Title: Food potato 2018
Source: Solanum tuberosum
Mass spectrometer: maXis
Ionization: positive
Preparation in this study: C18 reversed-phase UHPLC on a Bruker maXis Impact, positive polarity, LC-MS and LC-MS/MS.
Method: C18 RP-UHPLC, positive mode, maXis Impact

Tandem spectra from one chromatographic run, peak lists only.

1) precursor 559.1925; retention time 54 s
188.0705 [100]
205.0969 [29]
189.0738 [13]
146.0599 [11]
206.0999 [4]
159.0914 [4]
144.0811 [2]
132.0809 [1]
147.0629 [1]
163.0389 [1]

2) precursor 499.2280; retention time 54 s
188.0703 [100]
205.0969 [24]
146.0608 [15]
189.0728 [13]
206.0991 [5]
159.0903 [4]
163.0412 [3]
147.0736 [3]
118.0643 [2]
144.0808 [2]
147.1117 [2]
130.0490 [1]
160.0920 [1]

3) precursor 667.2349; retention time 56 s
188.0702 [100]
205.0972 [35]
189.0733 [11]
163.0392 [7]
146.0601 [7]
206.1017 [5]
159.0916 [4]
622.0291 [3]
624.3389 [3]
144.0807 [2]
314.0824 [1]
623.0430 [1]

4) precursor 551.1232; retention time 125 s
163.0386 [100]
429.0693 [18]
411.0591 [17]
145.0280 [9]
135.0454 [8]
164.0419 [7]
249.0255 [6]
273.0275 [6]
393.0484 [5]
387.0571 [4]
430.0737 [4]
412.0620 [4]
267.0409 [4]
405.0696 [4]
129.1033 [4]
255.0162 [4]
231.0192 [4]
423.0806 [3]
117.0342 [3]
341.0544 [2]
359.0640 [2]
374.0751 [2]

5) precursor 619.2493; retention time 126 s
540.0046 [100]
265.1544 [97]
477.9885 [39]
558.0142 [35]
163.0392 [34]
166.0857 [33]
455.9869 [21]
475.9914 [21]
393.9690 [20]
266.1585 [15]
415.9716 [14]
413.9760 [13]
529.3001 [12]
331.9519 [11]
367.2691 [9]
541.0068 [9]
72.0820 [8]
351.9597 [8]
457.9818 [7]
293.1852 [7]
289.9437 [7]
287.9466 [5]

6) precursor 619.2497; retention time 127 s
540.0048 [100]
265.1542 [49]
163.0387 [41]
477.9882 [36]
558.0159 [30]
475.9914 [23]
166.0866 [17]
455.9865 [16]
393.9699 [16]
415.9721 [14]
413.9757 [14]
529.3026 [13]
541.0073 [8]
266.1560 [8]
331.9537 [8]
367.2703 [7]
351.9586 [6]
72.0819 [6]
289.9412 [5]
291.9383 [5]
293.1850 [5]
457.9820 [5]

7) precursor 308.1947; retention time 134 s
129.1023 [100]
196.1435 [40]
186.1228 [30]
86.0975 [26]
197.1276 [22]
84.0822 [18]
129.0671 [11]
84.0471 [9]
169.0959 [7]
130.1059 [6]
281.1966 [6]
152.1073 [5]
83.0618 [4]
187.1272 [4]
224.1776 [4]
224.1367 [4]
225.1263 [4]
299.2110 [4]
298.1895 [4]
169.1324 [4]
242.1395 [4]
189.1243 [3]

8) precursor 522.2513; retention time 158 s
120.0799 [100]
165.1008 [50]
276.1316 [26]
229.1160 [14]
242.0790 [11]
259.1057 [11]
357.1737 [9]
121.0830 [9]
183.1115 [8]
118.0854 [8]
405.1731 [6]
186.0900 [6]
230.1128 [6]
241.0804 [5]
258.1062 [5]
212.1011 [5]
248.1363 [5]
277.1353 [5]
240.0955 [4]
213.0851 [4]
166.1031 [4]
195.0746 [3]

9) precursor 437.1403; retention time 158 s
139.0377 [100]
275.0886 [30]
149.0585 [29]
191.0683 [18]
107.0487 [16]
140.0406 [8]
276.0926 [4]
145.0637 [4]
169.0484 [3]
233.0790 [3]
150.0620 [2]
173.0582 [2]
192.0733 [2]
257.0773 [2]
163.0744 [2]
141.0431 [2]
129.1017 [2]
121.0639 [1]
108.0516 [1]
189.0902 [1]
181.0471 [1]

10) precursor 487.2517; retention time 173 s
147.0415 [100]
173.1260 [59]
156.0745 [31]
293.0974 [30]
136.0737 [21]
201.1206 [15]
110.0703 [12]
200.1004 [11]
129.1003 [10]
128.1053 [7]
174.1298 [6]
271.1353 [6]
269.1567 [6]
148.0444 [6]
292.1223 [4]
434.1978 [4]
363.1615 [4]
243.1417 [4]
143.0801 [4]
235.1051 [4]
119.0481 [3]
340.1914 [3]

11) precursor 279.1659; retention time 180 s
120.0791 [100]
86.0962 [15]
103.0526 [10]
121.0826 [9]
166.0827 [7]
129.0999 [2]
84.0820 [2]
130.0620 [1]
110.0688 [1]
93.0701 [1]
167.0874 [1]
159.0892 [1]
91.0535 [1]

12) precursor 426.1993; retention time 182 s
136.0732 [100]
120.0791 [33]
129.1007 [16]
249.1555 [14]
86.0968 [11]
137.0770 [10]
219.1451 [6]
110.0702 [6]
263.1356 [5]
150.0552 [5]
250.1582 [4]
119.0476 [3]
121.0808 [3]
84.0809 [3]
70.0650 [3]
156.0760 [3]
183.1461 [3]
130.1010 [3]
133.0282 [2]
91.0525 [2]
84.0435 [2]
207.1118 [2]

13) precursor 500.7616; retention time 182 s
159.0892 [100]
157.1310 [29]
170.0573 [24]
130.0631 [16]
177.0518 [13]
86.0962 [13]
132.0787 [12]
160.0919 [12]
175.1164 [12]
400.1894 [11]
244.1040 [10]
227.0783 [8]
158.0901 [8]
229.0890 [8]
129.1009 [7]
371.1975 [7]
300.1624 [7]
428.2198 [7]
186.0842 [6]
257.1559 [5]
400.6899 [5]
445.2452 [4]

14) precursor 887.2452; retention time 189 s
271.0551 [100]
725.1948 [19]
272.0585 [18]
433.1053 [14]
726.1984 [9]
887.2448 [7]
434.1083 [3]
273.0612 [2]
727.2015 [2]

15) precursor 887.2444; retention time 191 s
271.0551 [100]
725.1948 [17]
272.0586 [17]
433.1053 [12]
726.1973 [8]
887.2454 [6]
434.1085 [3]
273.0610 [2]
727.2015 [2]

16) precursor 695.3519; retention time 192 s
695.3521 [100]
222.1082 [24]
293.1803 [14]
223.1115 [3]
531.3077 [3]
457.2244 [3]
294.1837 [2]
513.2985 [2]
474.2503 [1]
221.1251 [1]
532.3109 [1]
678.3295 [1]
458.2274 [1]
514.2981 [1]
236.1236 [1]
677.3402 [1]
165.0513 [1]

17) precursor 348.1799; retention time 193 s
123.0418 [100]
222.1081 [69]
293.1798 [22]
165.0515 [12]
124.0448 [7]
223.1111 [7]
112.1099 [6]
137.0569 [5]
129.1366 [5]
294.1837 [4]
86.0951 [4]
120.0796 [3]
157.1307 [2]
129.1013 [2]
166.0530 [2]
84.0815 [1]
110.0666 [1]
164.0658 [1]
221.1260 [1]
136.0729 [1]

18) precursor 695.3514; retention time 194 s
695.3507 [100]
222.1078 [33]
293.1801 [18]
223.1118 [4]
457.2234 [4]
531.3061 [4]
294.1824 [3]
513.2970 [2]
474.2499 [2]
221.1237 [1]
458.2291 [1]
532.3114 [1]
678.3294 [1]
693.3405 [1]
236.1229 [1]
677.3387 [1]
271.0534 [1]
384.1359 [1]
514.2994 [1]
123.0417 [1]
147.0405 [1]
112.1102 [1]

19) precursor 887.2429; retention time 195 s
271.0544 [100]
725.1931 [19]
272.0578 [18]
433.1041 [17]
887.2426 [10]
726.1965 [8]
434.1075 [4]
273.0601 [2]
727.1993 [2]

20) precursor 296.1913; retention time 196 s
120.0786 [100]
129.0997 [66]
103.0524 [19]
84.0804 [18]
121.0815 [8]
86.0955 [6]
270.1764 [5]
200.1349 [5]
130.1037 [4]
224.1695 [4]
197.1609 [4]
152.1382 [2]
155.1146 [2]
183.1082 [2]
225.1549 [2]
91.0539 [2]
93.0686 [1]
245.1777 [1]
111.0907 [1]
101.1062 [1]
104.0564 [1]
214.1839 [1]

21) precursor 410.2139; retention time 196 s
136.0728 [100]
120.0787 [15]
237.1304 [13]
129.0981 [13]
254.1544 [11]
385.2460 [10]
185.0996 [10]
145.0578 [9]
370.2395 [9]
137.0775 [7]
119.0477 [6]
86.0957 [6]
195.1094 [6]
193.0942 [5]
141.1007 [5]
225.1679 [5]
110.0699 [5]
169.0952 [5]
70.0661 [4]
157.1326 [4]
387.2595 [4]
91.0519 [4]

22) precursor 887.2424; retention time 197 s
271.0547 [100]
725.1938 [19]
272.0582 [19]
433.1046 [17]
887.2436 [9]
726.1971 [8]
434.1082 [4]
273.0605 [2]
727.1992 [2]

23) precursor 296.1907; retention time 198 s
120.0789 [100]
129.0995 [63]
84.0810 [30]
103.0528 [14]
121.0810 [13]
148.0424 [6]
130.1054 [6]
159.0851 [5]
147.0423 [5]
202.1056 [5]

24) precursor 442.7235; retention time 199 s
136.0730 [100]
271.0540 [82]
120.0788 [38]
147.0419 [36]
253.1602 [34]
86.0953 [29]
129.0997 [27]
239.1458 [22]
419.2378 [21]
173.1252 [19]
137.0752 [15]
185.0976 [15]
84.0793 [15]
272.0579 [15]
112.0838 [14]
119.0466 [13]
408.7064 [13]
201.1179 [12]
225.1667 [11]
177.1221 [10]
270.1858 [10]
187.1033 [10]

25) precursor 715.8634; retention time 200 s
157.1308 [100]
172.0678 [52]
185.1249 [45]
243.1040 [42]
356.1844 [26]
715.8644 [24]
86.0963 [23]
314.1400 [22]
299.1644 [21]
313.1433 [19]
677.3595 [18]
271.0536 [16]
623.8037 [16]
183.1457 [14]
204.0934 [13]
215.1096 [12]
399.2230 [12]
311.1638 [12]
427.2235 [12]
228.1299 [12]
624.3087 [11]
707.3523 [11]

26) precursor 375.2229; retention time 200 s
129.0995 [100]
136.0726 [54]
84.0802 [22]
127.0839 [21]
141.0989 [21]
146.0566 [20]
186.1195 [20]
86.0954 [15]
273.1171 [14]
152.0671 [13]
169.0929 [12]
292.1581 [11]
270.1749 [8]
373.2727 [8]
130.1024 [8]
197.1611 [7]
224.1706 [7]
99.0902 [6]
147.0407 [6]
132.0991 [6]
343.1202 [5]
275.1324 [5]

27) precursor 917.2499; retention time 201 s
271.0538 [100]
301.0636 [24]
755.2010 [21]
272.0572 [17]
433.1031 [16]
917.2509 [11]
756.2042 [9]
434.1068 [4]
302.0672 [4]
463.1128 [4]
757.2068 [2]
273.0587 [2]
289.0632 [1]

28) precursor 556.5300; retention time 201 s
129.0993 [100]
136.0726 [86]
84.0798 [65]
169.1302 [47]
199.1027 [30]
521.3078 [27]
237.1165 [27]
227.0975 [22]
393.2162 [22]
70.0653 [20]
197.1220 [19]
120.0761 [18]
86.0946 [17]
216.1278 [17]
265.1120 [17]
137.0764 [16]
268.1718 [15]
284.1537 [14]
198.1219 [14]
527.2662 [12]
110.0692 [12]
328.1405 [12]

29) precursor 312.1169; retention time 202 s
145.0257 [100]
177.0512 [93]
117.0315 [28]
149.0569 [22]
178.0548 [8]
146.0291 [6]
134.0331 [3]
135.0423 [3]
89.0376 [3]
118.0359 [2]
150.0603 [1]
145.0613 [1]
163.0359 [1]
179.0545 [1]

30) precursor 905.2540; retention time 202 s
289.0649 [100]
147.0412 [86]
293.0964 [71]
271.0547 [47]
121.0263 [37]
275.0863 [18]
290.0680 [16]
294.1001 [12]
433.1051 [10]
148.0447 [9]
272.0581 [8]
725.1936 [7]
313.0648 [6]
213.0869 [4]
331.0742 [3]
381.0894 [3]
726.1984 [3]
887.2448 [3]
257.0756 [3]
111.0425 [3]
276.0895 [3]
169.0463 [3]

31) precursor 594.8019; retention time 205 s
287.0501 [100]
288.0532 [15]
486.2494 [14]
129.0998 [12]
594.8026 [11]
120.0788 [10]
539.2472 [9]
136.0737 [8]
486.7502 [7]
70.0657 [7]
450.2559 [6]
84.0814 [5]
226.1140 [4]
209.0896 [4]
183.1452 [4]
425.2081 [4]
376.1887 [4]
487.2500 [3]
227.1048 [3]
86.0964 [3]
450.7578 [3]
102.0546 [3]

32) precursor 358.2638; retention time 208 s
86.0966 [100]
199.1769 [33]
245.1821 [18]
132.1000 [6]
129.1011 [5]
87.0991 [5]
202.1035 [5]
84.0803 [4]
145.0251 [4]
177.0530 [4]
216.1167 [4]
159.0612 [4]
270.1900 [3]
253.1607 [3]
313.2307 [3]
200.1802 [3]
227.1737 [3]
310.0648 [3]
120.0774 [3]
102.0891 [3]
70.0649 [3]
145.0506 [3]

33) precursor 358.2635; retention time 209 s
86.0963 [100]
199.1776 [56]
245.1799 [14]
216.1202 [6]
87.0975 [5]
143.0941 [4]
129.0973 [4]
200.1815 [4]
123.1160 [4]
159.0631 [4]
227.1705 [4]
202.1043 [4]
84.0817 [4]
132.0995 [3]
110.0713 [2]
115.0396 [2]

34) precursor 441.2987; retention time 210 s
185.1612 [100]
213.1554 [61]
116.0686 [39]
229.1500 [28]
86.0960 [26]
186.1640 [12]
214.1583 [7]
326.2362 [3]
72.0809 [3]
230.1530 [3]
117.0719 [2]
87.0987 [2]
70.0661 [1]
129.1006 [1]
169.1296 [1]
136.0741 [1]

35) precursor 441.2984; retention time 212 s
185.1611 [100]
213.1553 [60]
116.0686 [40]
86.0960 [29]
229.1500 [26]
186.1642 [11]
214.1575 [7]
72.0807 [4]
230.1521 [3]
136.0732 [3]
117.0719 [2]
326.2384 [2]
87.0990 [2]
129.1004 [1]
269.1192 [1]
70.0655 [1]

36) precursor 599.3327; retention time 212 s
187.1039 [100]
173.1246 [62]
129.1002 [17]
287.0927 [12]
188.1064 [11]
86.0959 [11]
201.1198 [10]
585.2876 [8]
372.1789 [6]
400.1733 [6]
412.2832 [6]
469.1930 [6]
136.0735 [5]
487.2065 [5]
70.0654 [5]
174.1288 [4]
384.2880 [4]
470.2630 [4]
586.2930 [3]
143.1144 [3]
299.2020 [3]
257.1577 [3]

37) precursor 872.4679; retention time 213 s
869.4919 [100]
872.4687 [89]
868.4864 [67]
129.1007 [36]
870.4916 [34]
301.0628 [20]
293.0976 [16]
147.0415 [16]
185.1622 [14]
271.0532 [13]
147.0740 [12]
213.1552 [10]
214.1143 [10]
246.1384 [10]
766.3932 [9]
186.1210 [9]
570.3114 [8]
736.3837 [8]
863.9632 [7]
456.2751 [7]
86.0952 [7]
84.0800 [7]

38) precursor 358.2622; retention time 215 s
86.0954 [100]
199.1768 [40]
245.1788 [15]
87.0987 [9]
132.0987 [7]
227.1661 [4]
200.1784 [4]
120.0785 [3]
246.1839 [2]

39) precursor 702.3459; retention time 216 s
326.1637 [100]
230.0720 [87]
587.8130 [56]
183.1451 [53]
129.0995 [52]
147.0720 [52]
588.3140 [43]
327.1223 [34]
246.1386 [26]
185.0515 [25]
327.1664 [21]
130.0465 [21]
211.1400 [21]
502.2873 [20]
649.3533 [17]
590.3146 [16]
555.2280 [15]
202.0773 [15]
120.0780 [14]
491.2531 [14]
299.1269 [13]
503.2898 [13]

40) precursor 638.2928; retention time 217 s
222.1070 [100]
456.2384 [95]
474.2483 [94]
293.1780 [88]
638.2913 [41]
396.2212 [40]
457.2319 [33]
475.2516 [33]
129.0997 [25]
396.7219 [19]
177.0508 [17]
294.1825 [16]
223.1098 [13]
136.0719 [12]
159.0867 [11]
323.1037 [11]
236.1235 [8]
201.1191 [7]
458.2340 [7]
185.0889 [7]
183.1461 [7]
84.0795 [6]

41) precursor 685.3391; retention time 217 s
278.1074 [100]
391.1886 [39]
136.0727 [33]
279.1100 [14]
250.1128 [13]
233.0863 [12]
261.0806 [11]
392.1910 [10]
199.1763 [8]
346.1694 [7]
504.2689 [6]
227.1705 [6]
86.0953 [6]
200.1338 [6]
129.0996 [6]
459.2497 [5]
137.0762 [4]
228.1296 [4]
295.1593 [4]
201.1184 [3]
505.2707 [3]
476.2743 [3]

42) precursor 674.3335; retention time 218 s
360.1833 [100]
147.0727 [81]
200.0980 [72]
263.1327 [48]
130.0473 [46]
260.1546 [39]
299.1643 [35]
271.1700 [32]
136.0719 [30]
361.1858 [23]
129.0624 [22]
343.1535 [21]
671.3610 [21]
86.0954 [21]
228.1278 [19]
211.1404 [19]
129.0987 [18]
285.1481 [17]
200.1337 [16]
183.1458 [16]
155.0773 [15]
171.1088 [15]

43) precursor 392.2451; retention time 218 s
120.0780 [100]
86.0955 [38]
233.1595 [14]
279.1626 [14]
121.0818 [10]
199.1770 [9]
166.0847 [3]
227.1710 [2]
261.1525 [2]
129.0997 [2]
132.0971 [2]
87.1008 [2]
103.0511 [2]
280.1613 [2]
175.1120 [1]

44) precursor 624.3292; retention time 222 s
622.0182 [100]
539.9968 [11]
166.0838 [7]
253.1137 [7]
120.0794 [4]
326.1666 [4]
558.0075 [4]
570.3140 [4]
477.9815 [4]
185.1619 [3]
129.1009 [3]
448.2407 [3]
475.9858 [2]
187.1040 [2]
136.0734 [2]
393.9639 [2]
207.1089 [2]
455.9795 [2]
86.0958 [2]
415.9663 [2]
183.1459 [1]
448.7408 [1]

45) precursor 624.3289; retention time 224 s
622.0183 [100]
539.9966 [12]
477.9818 [4]
558.0061 [4]
475.9852 [2]
455.9780 [2]
393.9644 [2]
413.9713 [2]
541.0012 [1]
415.9656 [1]

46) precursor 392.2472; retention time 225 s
120.0789 [100]
86.0958 [32]
199.1758 [14]
233.1591 [13]
279.1657 [10]
121.0824 [8]
166.0823 [6]
261.1544 [3]
132.0990 [3]
280.1685 [2]
227.1697 [2]
110.0693 [1]
234.1663 [1]
103.0511 [1]

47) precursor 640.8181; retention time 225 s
129.0999 [100]
185.1247 [48]
86.0960 [42]
157.1296 [36]
147.0737 [30]
298.2067 [30]
201.1200 [19]
326.1643 [18]
130.0475 [17]
120.0790 [17]
502.2899 [16]
276.1646 [15]
491.2534 [15]
229.1154 [14]
136.0724 [14]
358.1655 [13]
200.1372 [12]
590.3187 [11]
84.0795 [11]
185.1612 [10]
298.1358 [10]
313.1446 [10]

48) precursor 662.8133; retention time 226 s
263.1344 [100]
173.1255 [42]
264.1374 [17]
201.1198 [12]
129.0998 [10]
230.0731 [8]
602.2316 [7]
120.0795 [7]
70.0655 [6]
359.1133 [6]
174.1288 [4]
86.0956 [4]
430.1841 [4]
240.1313 [4]
84.0803 [3]
559.2278 [3]
504.2716 [3]
373.1676 [3]
315.1588 [3]
136.0735 [3]
166.0819 [2]
202.0783 [2]

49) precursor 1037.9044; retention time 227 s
1037.9028 [100]
249.0937 [78]
435.1548 [75]
221.0993 [47]
320.1295 [25]
159.0885 [17]
436.1577 [15]
250.0964 [10]
1033.8977 [9]
1019.1462 [9]
175.1044 [9]
1033.3981 [9]
1019.3992 [9]
110.0697 [9]
1033.6495 [8]
1034.1494 [8]
1033.1481 [7]
1019.6484 [7]
120.0796 [7]
222.1024 [7]
987.3824 [7]
994.1302 [7]

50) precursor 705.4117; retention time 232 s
263.1357 [100]
187.1044 [69]
129.0994 [54]
86.0955 [43]
120.0789 [41]
136.0744 [35]
173.1247 [35]
185.1632 [34]
70.0663 [31]
183.1447 [30]
110.0693 [29]
226.1149 [28]
201.1200 [28]
537.2836 [26]
213.1536 [24]
543.3011 [23]
211.1419 [22]
342.2339 [22]
84.0797 [20]
300.1870 [19]
504.2743 [19]
377.6958 [17]

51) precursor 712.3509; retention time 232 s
552.8193 [100]
129.1003 [64]
136.0744 [60]
86.0955 [57]
553.3215 [52]
110.0689 [51]
377.6982 [44]
263.1367 [42]
300.1142 [37]
543.8070 [32]
472.1959 [31]
169.1321 [30]
197.1268 [29]
363.7013 [28]
120.0786 [26]
183.1460 [26]
543.2979 [25]
434.2437 [25]
454.1871 [25]
553.8275 [23]
211.1428 [22]
70.0677 [21]

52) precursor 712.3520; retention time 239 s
433.2379 [100]
362.2021 [67]
211.1423 [62]
230.1099 [57]
217.1305 [51]
183.1457 [48]
173.1261 [46]
245.1247 [40]
169.0937 [35]
136.0733 [35]
120.0798 [33]
201.1184 [33]
86.0959 [27]
141.1011 [27]
363.2014 [27]
265.1501 [25]
129.1001 [25]
434.2415 [22]
199.1055 [21]
227.0991 [20]
263.1338 [15]
70.0647 [14]

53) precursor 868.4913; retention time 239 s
868.4916 [100]
866.4763 [43]
253.1907 [1]
129.0522 [1]
147.0621 [1]
850.4831 [1]
114.0893 [1]

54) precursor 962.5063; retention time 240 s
868.4904 [100]
383.3239 [80]
869.4961 [48]
722.4381 [41]
560.3842 [37]
413.2974 [34]
398.3347 [32]
401.3352 [30]
962.5062 [23]
384.3293 [23]
147.0626 [22]
706.4393 [21]
723.4374 [16]
309.1146 [16]
870.4958 [16]
575.3541 [13]
545.3793 [13]
163.0576 [12]
561.3879 [12]
631.3030 [12]
813.4016 [10]
129.0519 [9]

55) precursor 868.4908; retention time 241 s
868.4911 [100]
866.4753 [4]

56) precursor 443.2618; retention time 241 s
398.3345 [100]
399.3380 [31]
85.0281 [6]
400.3406 [4]
129.0528 [4]
147.0631 [1]
71.0493 [1]

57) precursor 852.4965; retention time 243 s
852.4975 [100]
850.4808 [6]

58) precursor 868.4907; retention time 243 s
868.4913 [100]
866.4761 [1]

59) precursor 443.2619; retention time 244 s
398.3353 [100]
399.3357 [21]
400.3398 [7]
85.0280 [6]
136.0748 [4]
129.0975 [3]
129.0497 [3]
120.0792 [2]
145.0453 [2]

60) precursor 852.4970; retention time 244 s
852.4973 [100]
852.8874 [3]
852.9891 [2]
